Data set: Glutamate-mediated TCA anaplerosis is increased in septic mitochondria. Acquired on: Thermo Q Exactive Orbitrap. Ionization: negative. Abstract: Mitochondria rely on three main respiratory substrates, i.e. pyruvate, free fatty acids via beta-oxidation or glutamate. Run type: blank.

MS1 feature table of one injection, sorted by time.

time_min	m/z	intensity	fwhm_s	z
8.70	185.044	1.7e6	115	-
8.70	218.140	1.4e6	299	1
8.74	103.040	1.3e7	5	-
8.77	103.040	1.3e7	9	-
8.89	103.040	1.2e7	3	-
8.91	223.021	1.4e6	116	-
8.94	103.040	1.4e7	4	-
8.99	103.040	1.4e7	2	-
9.00	308.100	2.9e6	4	1
9.01	127.015	3.5e6	77	-
9.01	101.025	1.7e6	94	1
9.02	87.045	1.1e7	85	-
9.02	145.087	6.6e6	3	-
9.04	174.114	1.7e6	12	1
9.05	241.107	5.6e6	86	1
9.08	141.017	1.4e7	5	-
9.09	286.240	3.6e6	58	-
9.09	117.056	1.4e6	97	-
9.13	96.970	2.6e6	9	-
9.13	78.959	1.2e6	8	-
9.19	141.017	1.4e7	10	-
9.19	145.087	7.7e6	15	1
9.19	171.103	1.7e6	63	1
9.25	127.002	1.5e6	7	-
9.29	195.812	9.0e6	6	1
9.29	199.806	5.3e6	6	-
9.29	134.895	3.2e6	2	-
9.30	272.156	1.6e7	6	-
9.30	274.153	1.0e7	6	1
9.30	160.842	1.2e6	6	-
9.31	139.081	3.8e6	2	-
9.31	92.928	2.4e6	4	-
9.31	72.943	1.9e6	4	-
9.31	70.946	1.9e6	4	-
9.31	94.925	1.8e6	4	-
9.33	134.895	2.7e6	3	-
9.33	273.160	2.0e6	6	1
9.34	138.075	4.5e6	2	-
9.36	89.025	5.8e6	2	-
9.37	138.077	1.9e6	3	1
9.38	89.025	1.3e7	3	1
9.38	138.075	7.3e6	4	1
9.38	137.068	1.6e6	5	-
9.38	221.084	1.2e6	4	-
9.38	127.015	2.3e6	8	-
9.39	103.040	1.3e7	4	-
9.41	89.025	1.4e7	5	-
9.41	141.017	1.1e7	6	-
9.54	103.040	1.5e7	5	-
9.59	145.087	8.4e6	14	-
9.59	218.140	1.7e6	169	-
9.60	141.017	1.3e7	12	-
9.60	126.905	2.7e6	21	-
9.60	217.004	1.9e6	61	-
9.65	160.106	9.1e6	6	-
9.73	115.921	2.3e6	24	-
9.73	201.026	2.2e6	73	-
9.79	87.045	1.5e7	2	-
9.81	141.017	1.4e7	6	-
9.81	145.087	9.6e6	7	-
9.81	126.905	3.0e6	10	-
9.90	126.905	2.9e6	4	-
9.95	160.106	1.2e7	5	-
9.95	145.087	1.0e7	5	-
9.95	127.015	3.8e6	47	-
9.95	126.905	3.6e6	7	-
10.07	126.905	3.5e6	5	-
10.14	145.087	1.2e7	10	-
10.14	126.905	3.6e6	4	-
10.15	141.017	1.5e7	17	-
10.15	115.921	2.9e6	28	-
10.15	185.044	1.8e6	104	-
10.15	215.011	1.6e6	167	-
10.22	160.106	1.2e7	9	-
10.22	127.015	3.3e6	13	-
10.40	145.087	9.8e6	4	-
10.40	126.905	3.8e6	14	-
10.41	160.106	1.4e7	10	-
10.44	141.017	1.3e7	14	-
10.44	126.905	4.1e6	3	-
10.51	141.017	1.1e7	2	-
10.53	126.905	4.1e6	5	-
10.56	141.017	1.3e7	7	-
10.57	160.106	1.4e7	7	-
10.60	145.087	1.2e7	6	-
10.62	141.017	1.2e7	4	-
10.65	115.040	2.6e6	171	-
10.70	126.905	4.1e6	3	-
10.73	214.182	6.8e6	230	-
10.73	126.905	5.5e6	4	-
10.73	170.083	2.7e6	89	-
10.73	172.098	1.9e6	299	-
10.74	141.017	1.5e7	9	1
10.74	145.087	1.4e7	6	-
10.78	159.106	1.2e6	11	-
10.84	145.087	1.2e7	9	-
10.84	126.905	4.7e6	7	-
10.84	148.953	3.6e6	37	-
10.92	145.087	1.3e7	2	-
10.92	148.953	3.7e6	3	-
10.93	126.905	4.6e6	2	-
10.97	141.017	1.2e7	4	-
10.97	126.905	4.6e6	2	-
10.98	145.087	1.3e7	7	-
11.06	285.133	1.5e6	76	1
11.09	126.905	5.3e6	13	-
11.10	141.017	1.2e7	3	-
11.10	287.243	1.6e6	445	-
11.11	148.953	4.0e6	15	-
11.12	145.087	1.3e7	3	-
11.22	241.107	1.1e7	552	-
11.22	286.240	8.9e6	458	-
11.23	145.087	1.5e7	14	-
11.23	141.017	1.4e7	10	-
11.23	126.905	5.8e6	5	-
11.23	148.953	4.5e6	14	-
11.23	121.030	3.1e6	273	-
11.23	154.088	1.3e6	250	-
11.33	126.905	5.0e6	5	-
11.37	159.099	1.3e6	6	-
11.38	126.905	5.5e6	3	-
11.39	141.017	1.1e7	5	-
11.45	126.905	6.2e6	2	-
11.46	117.056	2.0e6	128	1
11.50	126.905	6.9e6	3	-
11.52	323.110	1.3e6	444	-
11.57	159.106	1.3e6	16	-
11.59	145.087	1.5e7	9	-
11.59	141.017	1.3e7	16	-
11.59	148.953	5.2e6	12	-
11.59	101.025	2.6e6	214	-
11.66	148.953	5.1e6	10	-
11.71	145.087	1.4e7	5	-
11.83	103.040	1.5e7	3	-
11.84	126.905	4.3e6	10	-
11.86	242.110	1.2e6	552	-
11.87	148.953	5.9e6	8	-
11.92	94.991	3.4e6	88	-
11.93	126.905	1.0e7	7	-
11.96	145.087	1.5e7	16	-
11.96	141.017	1.3e7	10	-
12.00	126.905	1.1e7	2	-
12.06	126.905	1.2e7	5	-
12.06	148.953	6.2e6	9	1
12.06	117.056	2.1e6	34	1
12.08	130.944	1.2e6	73	-
12.09	103.040	1.2e7	10	-
12.09	115.921	6.0e6	78	-
12.09	116.929	4.3e6	169	-
12.12	141.017	1.1e7	4	-
12.15	148.953	6.2e6	10	-
12.18	126.905	7.9e6	10	-
12.19	145.087	1.5e7	7	-
12.19	141.017	1.2e7	5	-
12.25	103.040	1.0e7	5	-
12.30	145.087	1.5e7	4	-
12.30	141.017	1.2e7	6	-
12.30	103.040	9.6e6	33	-
12.30	170.083	2.9e6	81	-
12.34	145.087	1.3e7	3	-
12.36	129.056	2.7e6	14	1
12.44	141.017	1.2e7	8	-
12.49	145.087	1.5e7	8	-
12.49	148.953	6.8e6	6	-
12.55	145.087	1.3e7	3	-
12.59	141.017	1.1e7	9	-
12.74	148.953	8.3e6	14	-
12.74	175.098	7.9e6	215	-
12.74	170.083	3.1e6	36	-
12.78	141.017	1.2e7	11	-
12.78	169.049	1.4e6	48	1
12.82	88.049	3.6e6	72	-
12.86	145.087	1.5e7	4	-
12.88	141.017	1.1e7	4	-
12.95	145.087	1.6e7	6	-
12.95	141.017	1.1e7	3	-
12.96	148.953	9.0e6	15	-
13.00	141.017	9.6e6	3	-
13.06	141.017	1.1e7	9	-
13.09	145.087	1.6e7	6	-
13.15	148.953	8.1e6	8	-
13.17	170.083	3.2e6	18	-
13.25	145.087	1.5e7	3	-
13.34	170.083	2.8e6	6	-
13.39	145.087	1.5e7	9	-
13.39	170.083	2.8e6	9	-
13.40	141.017	1.0e7	4	-
13.41	148.953	8.7e6	20	-
13.42	159.106	1.5e6	7	-
13.51	141.017	1.1e7	6	-
13.52	145.087	1.6e7	9	-
13.56	141.017	1.0e7	4	-
13.60	148.953	8.6e6	3	-
13.64	141.017	1.0e7	3	-
13.64	170.083	3.2e6	7	-
13.71	148.953	9.4e6	3	-
13.72	112.986	3.1e6	107	-
13.76	141.017	1.0e7	5	-
13.79	212.076	5.7e6	179	-
13.83	141.017	9.6e6	3	-
